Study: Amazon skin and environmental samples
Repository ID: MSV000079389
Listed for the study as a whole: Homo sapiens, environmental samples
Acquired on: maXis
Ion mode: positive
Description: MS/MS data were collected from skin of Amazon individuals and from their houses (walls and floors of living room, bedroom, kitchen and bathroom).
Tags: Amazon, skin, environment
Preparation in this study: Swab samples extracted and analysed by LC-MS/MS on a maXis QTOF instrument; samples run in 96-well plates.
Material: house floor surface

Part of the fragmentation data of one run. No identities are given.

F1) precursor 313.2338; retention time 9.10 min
m/z	intensidade %
107.0838	5
115.9609	3
121.1013	3
142.0041	6
151.0738	5
172.0783	6
187.1206	7
230.0137	6
252.1880	4
254.1271	3
256.2645	6
257.1915	5
271.1529	5
272.1785	4
279.1498	4
283.2370	4
311.2572	6
313.2344	100

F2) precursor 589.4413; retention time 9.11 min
m/z	intensidade %
99.0788	9
101.0957	11
115.0749	12
115.1114	55
117.0900	100
118.0932	9
133.0906	6
173.1537	51
174.1514	10
175.1320	66
176.1360	6
231.1945	10
233.1723	43
291.2130	13
349.2587	10
407.3060	9
587.4308	7
589.4406	18

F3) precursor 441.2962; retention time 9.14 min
m/z	intensidade %
97.0987	8
113.0678	11
182.0109	8
189.0213	8
198.2077	16
199.1212	10
217.1846	10
231.1826	10
245.1535	10
245.2314	8
281.2469	8
326.3073	9
360.1798	8
427.3590	10
438.5055	9
439.2442	9
439.3710	26
441.2974	100

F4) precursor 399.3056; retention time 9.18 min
m/z	intensidade %
122.0963	5
146.1056	6
161.1196	9
179.1675	6
197.1280	5
199.0636	8
209.0719	8
212.0722	6
254.1034	9
261.2561	6
285.2555	7
312.6611	5
381.3194	9
388.2170	8
393.0896	8
396.9183	7
397.3247	11
399.3084	100

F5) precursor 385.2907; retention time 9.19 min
m/z	intensidade %
95.0817	15
119.0857	13
135.1217	21
183.0927	16
189.0697	12
189.1244	16
199.1457	13
219.0453	13
224.1265	14
291.2488	18
325.3047	12
327.2151	13
330.2719	12
338.3342	14
369.2448	16
383.2731	14
383.3267	12
385.2885	100

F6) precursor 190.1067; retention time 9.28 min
m/z	intensidade %
87.0426	26
130.0860	60
130.9372	10
132.0748	30
173.0680	21
190.1054	100

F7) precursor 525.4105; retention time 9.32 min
m/z	intensidade %
111.1139	7
121.0971	7
131.0900	6
135.1152	8
208.1194	7
212.1947	7
243.1746	8
251.1256	6
267.1545	7
268.1172	6
279.2333	6
299.3432	9
489.4482	8
522.5900	12
523.4391	15
523.5967	9
523.8423	7
525.4100	100

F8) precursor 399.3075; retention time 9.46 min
m/z	intensidade %
90.9710	5
155.0882	6
157.0054	8
163.0081	8
172.0992	8
173.1284	5
186.9793	6
251.0686	6
254.0987	5
299.1571	8
312.1243	5
329.2042	5
379.2221	5
397.2601	6
397.3127	5
397.3449	11
397.3830	6
399.3075	100

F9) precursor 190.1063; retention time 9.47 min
m/z	intensidade %
87.0449	73
101.9681	30
116.0702	28
130.0789	34
131.0875	29
132.1161	24
150.1004	28
153.1015	25
173.0865	19
190.1058	100

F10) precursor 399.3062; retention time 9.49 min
m/z	intensidade %
95.0856	8
119.0554	8
121.1076	8
158.0955	9
163.1498	12
172.0936	9
185.0077	7
199.0714	6
217.9991	6
256.0890	7
285.1468	8
299.1592	16
327.1828	8
329.0482	8
356.9108	9
397.2888	8
397.3447	9
399.3090	100

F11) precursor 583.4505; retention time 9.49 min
m/z	intensidade %
89.0619	7
115.1059	7
149.1346	8
173.1541	7
176.1625	7
183.0927	7
272.1058	8
355.2480	7
428.7970	8
467.7963	7
519.8167	8
531.9666	10
574.9127	7
580.4653	10
581.4350	10
581.4964	10
581.8815	8
583.4532	100

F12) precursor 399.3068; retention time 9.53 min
m/z	intensidade %
89.0546	4
95.0819	3
155.1821	5
172.1356	5
199.0729	3
231.0611	3
231.0914	4
233.2209	5
254.0990	5
265.1464	4
299.2325	3
345.1819	3
379.2992	3
383.3835	3
397.2228	4
397.3311	3
397.3708	4
399.3075	100

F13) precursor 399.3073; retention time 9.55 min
m/z	intensidade %
100.9527	4
156.0800	6
157.1000	8
161.0265	7
216.1219	4
218.1932	5
226.9544	6
242.2016	5
254.9327	6
282.1305	6
291.1951	5
297.2480	5
330.9919	5
362.2837	5
382.2632	5
397.3051	5
397.3425	5
399.3058	100

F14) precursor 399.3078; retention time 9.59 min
m/z	intensidade %
123.1227	6
135.0414	5
135.1315	6
175.0172	5
191.1538	5
233.0696	5
234.2275	5
268.1532	5
314.1159	5
315.1668	4
329.2423	5
330.1360	6
347.1839	5
347.2284	5
379.2188	4
379.3350	5
397.2924	4
399.3081	100

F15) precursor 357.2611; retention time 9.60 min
m/z	intensidade %
137.0633	5
140.0753	4
142.1180	3
150.0956	3
167.0742	4
172.1306	5
204.1176	5
204.8824	4
207.1338	4
217.0848	4
219.1107	5
287.2026	3
314.0381	4
355.1635	4
355.2414	7
355.2844	28
355.3900	4
357.2607	100

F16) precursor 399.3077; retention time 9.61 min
m/z	intensidade %
100.0738	7
130.0857	4
133.0983	6
141.0700	5
169.0768	4
191.1701	4
231.0493	4
259.1019	6
273.2556	5
279.0737	5
299.1641	6
333.1987	6
344.2190	4
351.2070	5
358.1938	4
391.7163	5
393.6507	4
399.3084	100

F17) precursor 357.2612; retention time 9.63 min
m/z	intensidade %
165.0887	4
170.1126	4
193.0054	3
198.1909	3
207.1683	3
228.0945	3
273.1770	4
281.0602	4
297.1699	3
311.1666	2
312.1739	2
325.9159	2
352.8075	4
355.0741	2
355.1416	4
355.1753	5
355.2797	33
357.2636	100

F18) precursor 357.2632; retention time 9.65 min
m/z	intensidade %
107.9709	3
159.0858	3
209.0966	3
211.0821	3
217.0801	3
219.0412	2
234.0672	3
249.1489	3
299.2345	2
300.1190	5
311.0943	3
315.2105	2
321.3144	4
340.2963	2
346.7410	4
355.2833	21
355.3342	4
357.2639	100

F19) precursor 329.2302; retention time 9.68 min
m/z	intensidade %
80.9480	14
156.1350	8
165.1245	11
192.0676	12
193.0884	10
204.0611	9
210.1032	10
263.8989	12
267.1710	8
281.9109	10
295.1787	11
304.0570	10
327.1490	15
327.1734	17
327.2022	10
327.2388	11
327.3820	8
329.2313	100

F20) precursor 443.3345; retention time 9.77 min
m/z	intensidade %
112.0850	13
123.1229	14
155.1134	15
202.1150	10
206.1170	10
217.1353	9
223.0191	10
272.1632	10
299.0206	11
305.1019	12
306.1689	11
334.3257	11
345.2018	10
441.1764	10
441.2181	12
441.3506	10
441.7792	9
443.3392	100

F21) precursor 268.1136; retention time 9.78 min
m/z	intensidade %
100.0717	16
101.0617	35
102.0623	17
171.0833	15
171.1223	16
172.0974	50
172.8797	17
173.1019	15
182.8912	18
185.1160	18
186.1109	87
187.1149	15
208.0942	18
209.0865	17
249.1372	19
250.1429	15
253.1548	16
268.1128	100

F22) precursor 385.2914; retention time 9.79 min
m/z	intensidade %
97.0623	15
101.0665	11
107.0878	9
109.0646	8
111.1183	10
123.1179	10
141.1099	9
149.1056	9
168.1188	10
217.0876	11
219.0544	9
251.1564	10
318.2014	9
351.2100	9
369.2337	10
383.2725	18
383.3062	9
385.2905	100

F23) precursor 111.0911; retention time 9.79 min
m/z	intensidade %
110.0062	20
110.0692	54
111.0565	22
111.0901	100

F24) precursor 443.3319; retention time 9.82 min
m/z	intensidade %
98.0572	9
140.0396	9
155.1027	9
172.0885	9
179.0798	18
190.0854	10
202.1167	9
215.1349	13
223.1010	10
240.1328	12
307.1804	13
315.1234	9
317.1772	10
376.2422	10
382.2627	11
425.2558	10
441.3148	9
443.3339	100

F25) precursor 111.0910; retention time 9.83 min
m/z	intensidade %
97.0679	14
111.0914	100

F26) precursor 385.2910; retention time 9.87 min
m/z	intensidade %
158.0858	7
195.0904	9
216.9264	7
248.8869	7
250.1620	6
274.2224	8
290.2900	8
313.2279	6
318.1556	8
344.1485	9
370.3121	7
382.4537	7
383.1616	7
383.2385	11
383.2527	8
383.2868	7
383.3030	10
385.2943	100

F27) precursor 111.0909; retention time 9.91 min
m/z	intensidade %
98.0085	14
99.5121	9
111.0910	100

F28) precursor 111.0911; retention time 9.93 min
m/z	intensidade %
109.1451	2
111.0914	100

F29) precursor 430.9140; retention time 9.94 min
m/z	intensidade %
90.9763	32
97.0993	12
121.1060	10
158.9621	39
165.1177	10
201.0873	13
209.0874	11
226.9513	100
266.1615	9
293.1331	11
294.9306	19
295.3087	9
297.0057	11
326.1819	10
344.2455	9
384.2027	10
428.2765	15
429.3210	23

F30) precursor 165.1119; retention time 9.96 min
m/z	intensidade %
81.0660	6
86.0578	20
87.0436	17
100.9588	24
107.0636	21
108.0601	20
121.0663	26
124.0855	70
125.0758	18
125.9881	17
143.9511	13
145.9521	24
147.9936	18
148.0834	35
149.0985	14
156.9855	16
162.0044	17
165.1118	100
